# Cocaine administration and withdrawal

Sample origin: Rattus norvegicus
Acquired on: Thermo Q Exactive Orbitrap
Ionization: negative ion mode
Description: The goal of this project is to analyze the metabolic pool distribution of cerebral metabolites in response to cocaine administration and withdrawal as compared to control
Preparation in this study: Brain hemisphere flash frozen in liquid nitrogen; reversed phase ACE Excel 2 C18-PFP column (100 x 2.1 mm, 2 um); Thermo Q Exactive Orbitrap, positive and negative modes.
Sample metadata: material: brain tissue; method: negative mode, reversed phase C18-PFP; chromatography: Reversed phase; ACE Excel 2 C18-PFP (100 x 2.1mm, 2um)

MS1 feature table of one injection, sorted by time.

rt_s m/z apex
304 481.2 6.9e3
304 648.4 6.8e3
304 219.2 6.2e3
304 617.2 6.1e3
304 946.4 5.7e3
304 589.3 5.6e3
304 291.2 1.7e4
304 923.3 9.7e3
304 418.7 9.6e3
304 927.7 8.9e3
304 646.2 7.4e3
304 643.3 5.6e3
305 462.9 3.8e4
305 185.0 3.2e4
305 360.4 1.3e4
305 361.1 1.2e4
305 233.2 1.2e4
305 205.2 9.8e3
305 466.5 9.4e3
305 413.2 9.0e3
305 149.0 8.7e3
305 342.3 7.7e3
305 370.5 7.2e3
305 970.3 7.1e3
305 655.4 6.1e3
305 550.8 5.8e3
305 385.3 1.3e4
305 901.0 1.1e4
305 644.9 7.2e3
305 348.5 6.6e3
305 963.2 5.7e3
306 209.2 2.9e4
306 939.5 1.5e4
306 517.1 1.5e4
306 479.2 1.4e4
306 513.1 1.0e4
306 518.3 9.0e3
306 357.2 7.2e3
306 633.3 6.9e3
306 974.4 6.4e3
